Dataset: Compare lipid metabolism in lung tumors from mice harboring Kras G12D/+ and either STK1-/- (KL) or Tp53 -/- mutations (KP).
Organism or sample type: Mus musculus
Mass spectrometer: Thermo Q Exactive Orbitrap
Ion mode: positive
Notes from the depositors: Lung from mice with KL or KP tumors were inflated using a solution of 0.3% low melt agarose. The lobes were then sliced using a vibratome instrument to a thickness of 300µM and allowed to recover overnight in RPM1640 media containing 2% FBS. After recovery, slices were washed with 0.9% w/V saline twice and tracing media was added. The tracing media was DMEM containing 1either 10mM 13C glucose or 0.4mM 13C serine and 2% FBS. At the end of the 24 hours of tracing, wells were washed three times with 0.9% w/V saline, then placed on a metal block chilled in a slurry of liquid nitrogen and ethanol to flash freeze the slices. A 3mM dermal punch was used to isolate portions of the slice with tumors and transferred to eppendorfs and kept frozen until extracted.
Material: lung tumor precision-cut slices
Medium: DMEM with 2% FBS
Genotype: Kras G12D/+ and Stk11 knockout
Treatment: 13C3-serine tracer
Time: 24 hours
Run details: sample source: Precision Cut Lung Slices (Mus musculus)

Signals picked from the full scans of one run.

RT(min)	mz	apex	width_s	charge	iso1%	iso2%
13.08	810.681	1.2e6	6	-	-	-
13.08	935.825	7.6e5	21	-	-	-
13.08	690.647	7.1e5	5	-	-	-
13.08	646.540	7.0e5	5	-	-	-
13.08	559.493	5.6e5	18	-	-	-
13.09	564.535	7.7e5	8	-	-	-
13.10	572.525	3.9e6	5	1	35	-
13.10	798.638	2.9e6	12	-	-	-
13.10	980.864	2.3e6	21	-	-	-
13.10	592.530	7.7e5	5	1	50	-
13.10	859.666	7.4e5	9	-	-	-
13.10	886.629	5.8e5	13	1	61	-
13.10	546.524	5.3e5	8	-	-	-
13.11	666.579	3.2e6	5	1	51	14
13.11	667.529	2.4e6	5	1	48	-
13.11	689.511	2.3e6	5	1	53	-
13.11	798.601	1.9e6	8	-	-	-
13.11	689.644	1.3e6	5	-	-	-
13.11	649.518	1.2e6	4	1	50	-
13.11	699.553	1.1e6	6	-	-	-
13.11	622.540	9.9e5	6	-	-	-
13.11	950.742	7.4e5	4	1	67	-
13.11	705.485	4.7e5	5	-	-	-
13.11	643.548	4.7e5	4	-	-	-
13.11	670.597	4.7e5	4	-	-	-
13.12	694.597	1.7e6	8	1	48	-
13.12	624.519	1.1e6	4	-	-	-
13.12	578.659	8.4e5	12	-	-	-
13.12	948.734	6.5e5	4	1	69	-
13.12	815.553	6.3e5	23	-	-	-
13.12	601.486	5.1e5	10	-	-	-
13.12	739.527	4.9e5	3	-	-	-
13.13	782.596	2.8e6	4	1	23	-
13.13	631.470	2.6e6	5	1	38	-
13.13	902.759	1.0e6	13	-	-	-
13.13	934.822	1.0e6	21	-	-	-
13.13	1208.003	9.1e5	4	1	90	-
13.13	829.678	4.9e5	10	-	-	-
13.14	931.842	3.4e6	23	-	-	-
13.14	764.676	1.8e6	12	1	53	-
13.14	933.848	9.1e5	21	-	-	-
13.14	677.571	6.8e5	6	-	-	-
13.14	795.647	6.3e5	8	-	-	-
13.14	623.543	5.7e5	4	-	-	-
13.14	700.557	5.5e5	5	-	-	-
13.15	706.575	7.2e5	6	-	-	-
13.16	559.493	5.3e5	10	-	-	-
13.16	992.758	5.2e5	7	-	-	-
13.16	1342.900	5.2e5	5	-	-	-
13.17	1122.773	1.7e6	5	1	72	-
13.17	872.616	1.4e6	7	1	50	28
13.18	802.632	5.3e6	9	1	48	-
13.18	836.669	3.3e6	7	-	-	-
13.18	975.754	7.8e5	5	1	92	-
13.18	771.607	4.8e5	6	-	-	-
13.19	587.548	1.1e6	8	-	-	-
13.19	1341.898	8.2e5	4	-	-	-
13.19	852.775	5.0e5	26	-	-	-
13.20	914.663	3.2e6	7	1	57	21
13.20	1276.353	1.4e6	10	1	124	-
13.20	1031.881	8.0e5	20	-	-	-
13.20	796.739	4.7e5	19	-	-	-
13.20	681.484	7.9e5	7	1	50	-
13.20	804.638	7.9e5	7	-	-	-
13.20	651.553	7.1e5	5	-	-	-
13.20	854.719	5.4e5	11	-	-	-
13.20	914.722	5.3e5	24	-	-	-
13.20	1007.876	5.1e5	18	-	-	-
13.20	808.612	4.8e5	7	-	-	-
13.21	665.511	4.6e6	6	1	48	12
13.21	710.571	3.8e6	11	1	52	13
13.21	802.572	2.3e6	7	1	52	-
13.21	605.584	1.4e6	4	1	54	-
13.21	620.597	1.1e6	6	-	-	-
13.21	960.734	1.1e6	6	1	55	-
13.21	574.540	6.0e5	5	-	-	-
13.21	627.575	5.4e5	8	-	-	-
13.22	625.519	4.3e6	6	1	43	11
13.22	772.621	4.3e6	7	1	51	-
13.22	825.683	4.2e6	7	1	55	20
13.22	692.625	2.4e6	14	-	-	-
13.22	611.560	9.8e5	4	-	-	-
13.22	621.601	7.7e5	5	1	42	-
13.22	903.762	7.5e5	12	-	-	-
13.22	812.616	6.7e5	13	-	-	-
13.22	616.565	6.0e5	5	-	-	-
13.22	702.588	5.3e5	7	-	-	-
13.23	664.623	5.0e6	5	1	50	12
13.23	698.255	3.6e6	6	1	53	36
13.23	806.606	2.9e6	6	-	-	-
13.23	932.845	2.1e6	24	-	-	-
13.23	618.545	1.9e6	5	1	40	-
13.23	1278.352	1.8e6	11	1	71	-
13.23	695.573	1.3e6	10	1	61	-
13.23	847.639	1.0e6	8	-	-	-
13.23	1098.773	9.8e5	5	1	66	-
13.23	640.530	6.9e5	5	-	-	-
13.24	912.838	2.3e6	16	-	-	-
13.24	766.655	2.2e6	5	1	68	35
13.24	1136.803	1.6e6	5	1	69	37
13.24	666.545	1.4e6	5	1	37	-
13.24	626.572	1.4e6	8	-	-	-
13.24	861.808	7.0e5	11	-	-	-
13.24	1004.863	6.8e5	17	1	84	-
13.24	887.826	5.8e5	17	-	-	-
13.25	598.540	3.6e6	6	1	42	-
13.25	806.647	1.3e6	4	1	53	-
13.25	608.527	1.3e6	5	1	43	-
13.25	1030.879	1.0e6	20	-	-	-
13.25	1028.864	8.6e5	9	1	68	-
13.25	602.565	6.3e5	4	-	-	-
13.25	936.836	4.7e5	23	-	-	-
13.26	616.529	4.3e6	5	1	41	-
13.26	563.503	3.4e6	6	1	37	-
13.26	954.848	3.3e6	18	1	66	-
13.26	641.511	3.3e6	5	1	46	-
13.26	904.735	2.7e6	8	1	66	22
13.26	901.726	2.2e6	8	-	-	-
13.26	846.636	2.1e6	8	-	-	-
13.26	775.668	1.6e6	6	1	42	-
13.26	930.844	1.6e6	23	-	-	-
13.26	582.582	1.1e6	5	1	46	-
13.26	877.725	7.0e5	8	-	-	-
13.26	673.591	6.9e5	14	1	57	-
13.26	716.603	6.6e5	5	1	56	-
13.26	567.528	5.3e5	4	-	-	-
13.26	903.732	5.1e5	8	-	-	-
13.26	1032.880	5.0e5	13	-	-	-
13.27	619.529	2.8e6	6	1	51	-
13.27	732.591	2.5e6	6	1	56	-
13.27	632.597	8.5e5	5	1	53	-
13.27	886.823	7.6e5	16	-	-	-
13.27	826.571	5.6e5	6	-	-	-
13.27	621.485	5.3e5	5	-	-	-
13.27	837.764	5.2e5	20	-	-	-
13.27	904.795	4.9e5	4	-	-	-
13.27	1074.773	1.4e6	6	1	88	48
13.28	686.571	4.9e6	7	1	55	13
13.28	634.613	8.7e5	5	1	57	-
13.28	540.535	6.9e5	6	-	-	-
13.28	614.587	6.2e5	4	-	-	-
13.28	941.802	5.7e5	6	-	-	-
13.28	954.751	5.5e5	10	-	-	-
13.29	783.610	3.2e6	12	1	32	-
13.29	832.663	1.6e6	4	1	45	-
13.29	718.609	9.0e5	5	-	-	-
13.29	745.622	6.8e5	6	-	-	-
13.29	682.634	5.8e5	5	-	-	-
13.29	951.740	5.3e5	9	1	57	-
13.29	612.592	4.7e5	12	-	-	-
13.30	828.646	5.8e5	10	-	-	-
13.30	648.629	5.6e5	6	-	-	-
13.30	929.791	4.9e5	7	-	-	-
13.31	792.670	4.3e6	5	1	55	28
13.31	801.685	3.3e6	5	1	55	34
13.31	756.589	2.0e6	14	-	-	-
13.31	630.617	8.3e5	5	1	56	-
13.31	656.618	6.0e5	6	-	-	-
13.31	784.585	4.7e5	5	-	-	-
13.32	850.668	2.3e6	4	1	54	19
13.32	1574.330	1.1e6	4	1	97	62
13.32	669.545	8.0e5	7	1	41	-
13.33	748.585	8.6e5	5	1	61	-
13.33	907.806	6.1e5	7	-	-	-
13.33	905.799	5.5e5	7	-	-	-
13.34	595.585	1.0e6	6	-	-	-
13.34	630.545	5.2e5	5	-	-	-
13.34	672.555	7.7e5	12	-	-	-
13.34	1593.267	7.1e5	6	1	93	66
13.34	799.639	5.7e5	9	-	-	-
13.34	1050.774	5.3e5	10	1	91	-
13.34	1124.788	4.8e5	5	-	-	-
13.35	576.571	2.5e6	6	1	49	17
13.35	1635.419	1.2e6	4	1	60	-
13.35	830.606	1.1e6	7	1	63	-
13.35	1649.347	9.3e5	6	1	56	-
13.35	1679.340	7.3e5	9	-	-	-
13.35	552.571	6.5e5	7	1	50	-
13.36	594.581	2.5e6	6	-	-	-
13.36	1603.307	6.7e5	4	-	-	-
13.36	845.725	4.9e5	8	-	-	-
13.38	851.640	2.2e6	14	1	63	25
13.38	782.596	1.1e6	3	-	-	-
13.38	1648.341	8.6e5	6	-	-	-
13.38	1573.259	6.6e5	5	1	95	80
13.38	1637.850	6.4e5	6	-	-	-
13.38	730.537	6.3e5	5	-	-	-
13.38	1231.514	5.8e5	5	-	-	-
13.39	848.651	2.2e6	9	1	68	-
13.39	1547.245	1.9e6	4	1	98	37
13.39	792.640	9.5e5	9	-	-	-
13.39	1680.342	9.2e5	7	1	59	-
13.39	807.575	8.7e5	15	-	-	-
13.39	844.722	8.3e5	7	-	-	-
13.39	833.156	8.0e5	6	-	-	-
13.39	792.554	8.0e5	3	-	-	-
13.39	821.734	7.0e5	7	-	-	-
13.39	748.586	6.7e5	4	-	-	-
13.40	1604.310	6.6e5	5	-	-	-
13.40	812.617	6.4e5	6	-	-	-
13.41	618.545	1.1e6	8	1	61	-
13.41	793.571	4.9e5	5	-	-	-
13.41	824.614	4.2e6	7	1	77	-
13.41	757.594	1.0e6	14	-	-	-
13.41	1242.507	5.6e5	6	-	-	-
13.41	941.802	4.7e5	13	-	-	-
13.43	608.624	1.0e6	6	-	-	-
13.43	648.556	8.0e5	7	1	42	-
13.44	889.650	5.9e5	6	-	-	-
13.44	929.791	5.1e5	12	-	-	-
13.44	1005.867	4.9e5	5	-	-	-
13.45	649.623	1.3e6	4	-	-	-
13.46	806.607	2.9e6	9	1	59	20
13.46	774.601	2.4e6	7	1	54	-
13.46	920.709	1.6e6	10	-	-	-
13.46	626.635	1.2e6	5	-	-	-
13.46	917.701	1.1e6	13	1	59	-
13.46	629.571	8.9e5	5	1	30	-
13.46	870.755	5.1e5	7	-	-	-
13.46	605.550	4.7e5	23	-	-	-
13.47	904.735	4.4e6	12	1	66	19
13.47	611.561	3.1e6	5	1	37	-
13.47	651.553	2.7e6	5	1	45	11
13.47	800.653	2.5e6	13	1	58	20
13.47	902.729	2.3e6	13	1	38	-
13.47	874.669	1.4e6	7	1	60	16
13.47	888.646	8.9e5	9	-	-	-
13.47	909.812	8.4e5	16	-	-	-
13.47	908.808	6.5e5	10	-	-	-
13.47	808.584	5.4e5	15	-	-	-
13.47	762.527	5.2e5	4	-	-	-
13.48	607.469	4.2e6	5	1	35	-
13.48	646.598	2.9e6	6	1	53	-
13.48	782.607	2.4e6	10	-	-	-
13.48	1155.048	1.4e6	4	1	70	34
13.48	756.551	1.0e6	10	-	-	-
13.48	626.572	7.7e5	7	-	-	-
13.48	905.799	6.6e5	12	-	-	-
13.48	868.725	4.8e5	10	1	80	-
13.48	1404.175	4.7e5	6	-	-	-
13.48	600.556	8.8e5	6	1	33	-
13.48	589.518	8.5e5	7	-	-	-
13.48	965.742	7.3e5	16	-	-	-
13.48	850.632	7.3e5	7	-	-	-
13.48	1028.863	6.4e5	14	1	64	-
13.49	926.760	7.5e5	15	-	-	-
13.49	1138.819	6.0e5	6	1	77	74
13.49	1163.014	5.8e5	5	-	-	-
13.50	901.726	3.8e6	14	-	-	-
13.50	600.519	2.2e6	6	-	-	-
13.50	907.806	7.4e5	15	-	-	-
13.50	758.605	5.7e5	6	-	-	-
13.50	860.760	5.3e5	12	-	-	-
13.51	527.503	3.4e6	6	1	47	-
13.51	544.530	2.4e6	5	1	42	-
13.51	861.764	1.8e6	16	-	-	-
13.51	788.688	1.6e6	5	-	-	-
13.51	624.556	1.3e6	7	1	63	-
13.51	549.487	1.2e6	7	-	-	-
13.51	904.795	6.8e5	10	-	-	-
13.51	872.637	5.3e5	8	-	-	-
13.52	786.682	1.2e6	6	-	-	-
13.52	645.544	9.6e5	3	-	-	-
13.52	909.772	7.1e5	12	-	-	-
13.52	1002.822	5.5e5	23	-	-	-
13.52	927.764	5.3e5	12	-	-	-
13.52	795.646	4.8e5	13	-	-	-
13.53	730.351	1.2e6	5	1	33	-
13.53	921.712	7.6e5	14	-	-	-
13.53	938.793	5.0e5	12	-	-	-
13.55	996.732	1.2e6	6	1	68	-
13.55	893.681	1.1e6	12	-	-	-
13.55	908.769	1.0e6	9	-	-	-
13.55	913.842	1.4e6	27	-	-	-
13.55	712.587	1.1e6	13	-	-	-
13.55	579.582	9.5e5	6	1	37	-
13.55	1050.774	7.0e5	6	1	91	-
13.55	1182.843	6.0e5	6	-	-	-
13.55	976.815	4.7e5	12	-	-	-
13.56	830.708	1.5e6	4	1	56	-
13.56	568.530	1.4e6	6	-	-	-
13.56	956.738	1.1e6	6	1	82	-
13.56	650.644	7.0e5	6	-	-	-
13.56	632.634	5.5e5	6	-	-	-
13.57	644.551	3.3e6	7	-	-	-
13.57	858.754	1.5e6	15	1	66	-
13.57	860.806	1.1e6	16	-	-	-
13.57	794.643	5.8e5	14	-	-	-
13.57	651.647	5.1e5	4	-	-	-
13.58	861.681	2.3e6	7	1	62	21
13.58	678.639	2.1e6	6	1	54	-
13.58	793.614	5.3e5	8	-	-	-
13.59	723.684	5.3e6	24	1	26	-
13.59	850.668	3.6e6	7	1	57	14
13.59	812.697	2.5e6	5	-	-	-
13.59	833.710	2.3e6	7	1	51	-
13.59	911.780	1.3e6	19	1	56	-
13.59	862.768	8.9e5	14	-	-	-
13.59	964.738	7.4e5	19	-	-	-
13.59	713.591	5.5e5	10	-	-	-
13.59	569.533	4.9e5	6	-	-	-
13.60	654.545	1.3e6	4	1	56	-
13.60	663.474	1.2e6	5	1	66	-
13.60	788.543	7.0e5	10	-	-	-
13.60	727.636	5.9e5	25	-	-	-
13.61	800.616	3.2e6	7	1	47	-
13.61	848.616	1.4e6	6	1	57	-
13.61	959.866	7.9e5	30	-	-	-
13.61	1030.878	4.7e5	18	-	-	-
13.61	798.682	1.5e6	6	1	45	33
13.61	633.485	9.9e5	6	1	49	-
13.61	813.548	6.9e5	30	-	-	-
13.61	843.712	4.8e5	5	-	-	-
13.62	793.698	1.1e6	7	-	-	-
13.62	1263.117	8.8e5	5	1	89	53
13.62	1213.038	7.5e5	4	-	-	-
13.62	892.728	6.2e5	17	-	-	-
13.62	1212.035	5.8e5	3	-	-	-
13.62	1295.122	4.7e5	7	-	-	-
13.63	598.604	2.4e6	6	1	38	-
13.63	610.592	1.0e6	7	-	-	-
13.63	566.550	8.1e5	5	1	44	-
13.64	596.598	3.8e6	6	-	-	-
13.64	597.601	2.5e6	6	-	-	-
13.64	705.661	1.8e6	6	1	57	-
13.65	684.569	2.4e6	5	1	47	-
13.65	1314.202	2.0e6	4	1	88	55
13.65	826.668	2.0e6	10	1	50	-
13.65	844.669	1.7e6	10	-	-	-
13.65	667.527	1.6e6	6	1	43	-
13.65	1292.220	1.5e6	5	1	111	55
13.65	611.596	7.1e5	7	-	-	-
13.65	1026.774	6.3e5	6	-	-	-
13.66	890.663	2.3e6	6	1	59	-
13.66	626.535	1.6e6	8	-	-	-
13.66	864.646	7.3e5	10	1	53	-
13.66	764.522	5.1e5	10	-	-	-
13.66	986.757	4.7e5	4	-	-	-
13.67	645.545	2.5e6	4	-	-	-
13.67	650.625	6.5e5	5	-	-	-
13.68	535.508	3.9e6	7	1	35	-
13.68	914.723	3.4e6	13	1	61	-
13.68	553.519	3.1e6	8	1	41	-
13.68	570.545	3.0e6	7	1	44	-
13.68	874.632	1.8e6	6	1	59	25
13.68	640.624	1.6e6	6	-	-	-
13.68	1002.774	1.1e6	5	1	61	-
13.68	1076.788	9.9e5	7	1	68	-
13.68	670.634	7.6e5	6	-	-	-
13.68	1000.815	2.5e6	21	-	-	-
13.68	864.708	2.2e6	12	-	-	-
13.68	745.707	5.6e5	10	-	-	-
13.68	1630.389	5.2e5	5	1	89	-
13.68	940.832	4.7e5	17	1	53	-
13.69	548.540	4.9e5	6	-	-	-
13.70	824.616	4.1e6	6	1	49	19
13.70	641.628	6.1e5	9	-	-	-
13.71	999.812	4.1e6	21	-	-	-
13.71	691.527	4.0e6	5	1	51	15
13.71	916.729	8.0e5	12	-	-	-
13.71	1632.398	5.0e5	4	-	-	-
13.71	854.660	4.8e5	7	1	79	-
13.72	669.545	4.5e6	6	1	46	16
13.72	916.679	4.0e6	7	1	63	-
13.72	700.551	3.3e6	6	1	44	13
13.72	624.620	1.4e6	6	1	33	-
13.72	652.538	1.3e6	6	-	-	-
13.72	707.501	6.5e5	8	1	55	-
13.72	804.781	5.7e5	10	-	-	-
13.72	822.666	4.8e5	21	-	-	-
13.73	823.666	2.5e6	7	1	44	-
13.73	768.468	6.1e5	5	1	70	-
13.74	996.801	3.3e6	25	1	77	40
13.74	622.613	2.6e6	6	1	63	-
13.74	865.711	1.5e6	13	-	-	-
13.74	878.760	1.2e6	19	-	-	-
13.74	639.475	8.8e5	7	1	49	-
13.74	656.561	8.4e5	7	-	-	-
13.74	740.523	7.1e5	8	-	-	-
13.74	853.657	7.0e5	5	-	-	-
13.75	668.561	3.8e6	6	1	43	-
13.75	665.490	2.9e6	6	1	44	-
13.75	867.667	2.4e6	9	-	-	-
13.75	1001.818	1.2e6	19	-	-	-
13.75	778.691	1.1e6	26	1	66	-
13.75	839.686	1.0e6	3	-	-	-
13.75	1053.793	7.2e5	6	-	-	-
13.75	660.558	2.2e6	6	1	43	-
13.75	608.598	1.0e6	6	1	32	-
13.75	654.596	7.2e5	6	-	-	-
13.76	666.639	4.7e6	6	1	51	14
13.76	952.806	2.3e6	21	-	-	-
13.77	866.663	4.8e6	8	-	-	-
13.77	1052.789	9.7e5	6	-	-	-
13.77	970.725	8.6e5	23	-	-	-
13.77	590.587	8.5e5	6	1	43	-
13.77	879.763	7.5e5	18	-	-	-
13.77	962.757	6.5e5	6	1	80	-
13.77	872.615	6.4e5	7	1	58	-
13.77	732.590	5.7e5	6	-	-	-
